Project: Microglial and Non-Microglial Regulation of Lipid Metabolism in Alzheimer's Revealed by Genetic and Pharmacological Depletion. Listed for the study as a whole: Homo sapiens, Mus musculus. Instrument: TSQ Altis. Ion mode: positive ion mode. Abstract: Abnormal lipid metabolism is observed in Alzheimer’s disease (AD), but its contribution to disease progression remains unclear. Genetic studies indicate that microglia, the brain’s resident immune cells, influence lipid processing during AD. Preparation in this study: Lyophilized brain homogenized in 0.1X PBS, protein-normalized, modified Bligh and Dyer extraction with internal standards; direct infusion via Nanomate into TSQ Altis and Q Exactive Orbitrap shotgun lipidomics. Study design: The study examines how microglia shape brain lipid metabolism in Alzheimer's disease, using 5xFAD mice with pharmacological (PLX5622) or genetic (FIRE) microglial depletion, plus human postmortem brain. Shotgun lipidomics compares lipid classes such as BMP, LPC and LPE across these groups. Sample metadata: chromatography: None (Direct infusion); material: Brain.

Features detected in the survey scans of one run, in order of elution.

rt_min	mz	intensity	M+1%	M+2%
6.50	992.0	4.9e5	-	-
6.50	654.3	4.6e5	-	-
6.50	863.9	4.5e5	-	-
6.50	616.7	4.5e5	-	-
6.50	924.1	4.3e5	-	-
6.50	725.8	4.2e5	-	-
6.51	774.2	7.5e5	-	-
6.51	605.3	6.9e5	-	-
6.51	639.1	5.1e5	-	-
6.51	988.6	4.6e5	-	-
6.51	637.6	4.4e5	-	-
6.51	928.7	4.1e5	-	-
6.51	880.1	4.1e5	-	-
6.51	980.0	3.8e5	-	-
6.53	601.4	6.7e5	-	-
6.53	675.3	6.4e5	-	-
6.53	772.4	6.3e5	-	-
6.53	677.1	5.0e5	-	-
6.53	882.1	4.3e5	-	-
6.53	970.2	4.2e5	-	-
6.53	634.8	4.1e5	-	-
6.53	996.7	3.8e5	-	-
6.54	887.0	7.3e5	-	-
6.54	886.5	6.1e5	-	-
6.54	627.6	5.9e5	-	-
6.54	685.4	5.9e5	-	-
6.54	888.5	5.7e5	-	-
6.54	639.3	5.3e5	-	-
6.54	666.2	5.3e5	-	-
6.54	624.3	4.9e5	-	-
6.54	856.9	4.7e5	-	-
6.54	676.6	4.7e5	-	-
6.54	982.2	4.4e5	-	-
6.54	707.1	4.1e5	-	-
6.54	977.3	4.0e5	-	-
6.54	889.9	4.0e5	-	-
6.54	658.5	3.9e5	-	-
6.55	998.7	4.0e5	-	-
6.55	985.9	3.8e5	-	-
6.57	667.7	4.4e5	-	-
6.58	607.3	6.4e5	-	-
6.58	633.4	6.1e5	-	-
6.58	659.0	5.2e5	-	-
6.58	604.0	5.0e5	-	-
6.58	628.3	4.4e5	-	-
6.58	932.0	3.8e5	-	-
6.59	730.5	6.4e5	-	-
6.59	657.1	5.2e5	-	-
6.59	880.6	4.9e5	-	-
6.59	869.9	4.7e5	-	-
6.59	906.9	4.4e5	-	-
6.59	617.9	4.4e5	-	-
6.59	983.1	4.3e5	-	-
6.59	938.7	4.2e5	-	-
6.61	897.0	4.0e5	-	-
6.62	897.9	5.7e5	70	-
6.62	625.4	5.3e5	-	-
6.62	649.8	5.2e5	-	-
6.62	645.1	4.8e5	-	-
6.62	865.8	4.7e5	-	-
6.62	750.0	4.4e5	-	-
6.63	664.8	4.3e5	-	-
6.63	894.8	3.8e5	-	-
6.65	936.2	4.2e5	-	-
6.65	675.7	4.2e5	-	-
6.66	857.7	7.3e5	-	-
6.66	621.1	5.6e5	-	-
6.66	715.4	4.9e5	-	-
6.66	674.7	4.5e5	-	-
6.66	991.5	4.1e5	-	-
6.67	904.7	5.1e5	-	-
6.67	891.2	5.0e5	76	-
6.67	857.4	4.7e5	-	-
6.67	655.7	4.4e5	-	-
6.67	656.6	4.3e5	-	-
6.70	830.5	6.7e5	-	-
6.70	879.5	4.7e5	75	-
6.70	957.7	4.3e5	-	-
6.70	720.5	4.2e5	-	-
6.70	874.1	4.2e5	-	-
6.70	626.1	4.1e5	-	-
6.70	610.6	4.0e5	-	-
6.71	868.0	5.0e5	-	-
6.71	624.2	4.4e5	-	-
6.71	685.8	4.2e5	-	-
6.71	902.7	3.9e5	-	-
6.71	719.8	3.8e5	-	-
6.73	746.0	4.7e5	-	-
6.73	830.1	4.4e5	-	-
6.73	891.6	4.4e5	-	-
6.73	639.7	4.3e5	-	-
6.73	705.9	4.2e5	-	-
6.74	884.9	4.1e5	-	-
6.74	642.7	4.0e5	-	-
6.75	711.1	6.8e5	-	-
6.75	892.5	6.3e5	-	-
6.75	916.4	5.3e5	-	-
6.75	872.2	4.0e5	-	-
6.77	657.2	6.1e5	-	-
6.77	641.6	5.5e5	-	-
6.77	858.6	4.9e5	-	-
6.77	748.1	4.2e5	-	-
6.77	978.7	4.2e5	-	-
6.77	884.0	4.0e5	-	-
6.78	654.2	4.4e5	-	-
6.78	937.6	4.4e5	-	-
6.78	997.5	4.0e5	-	-
6.78	897.1	3.9e5	-	-
6.79	637.0	7.1e5	-	-
6.79	903.7	4.6e5	-	-
6.79	628.1	4.5e5	-	-
6.79	984.7	4.0e5	-	-
6.81	929.6	6.7e5	-	-
6.81	918.7	4.5e5	-	-
6.81	718.0	3.9e5	-	-
6.82	944.2	4.4e5	-	-
6.82	971.5	4.4e5	-	-
6.82	942.0	4.3e5	-	-
6.82	687.0	4.1e5	-	-
6.82	987.4	4.0e5	-	-
6.82	996.6	3.9e5	-	-
6.83	653.6	5.7e5	-	-
6.83	611.5	5.2e5	-	-
6.83	723.8	5.2e5	-	-
6.83	828.9	4.3e5	-	-
6.85	881.7	4.1e5	-	-
6.85	706.9	3.9e5	-	-
6.86	863.8	4.2e5	-	-
6.87	860.8	5.6e5	-	-
6.87	675.6	5.2e5	-	-
6.87	643.2	5.1e5	-	-
6.87	655.6	4.8e5	-	-
6.87	872.3	4.2e5	-	-
6.89	613.5	7.0e5	-	-
6.89	890.7	4.9e5	-	-
6.89	829.7	4.5e5	-	-
6.89	859.7	4.3e5	-	-
6.89	936.8	4.0e5	-	-
6.90	655.0	5.1e5	-	-
6.94	844.0	4.4e5	-	-
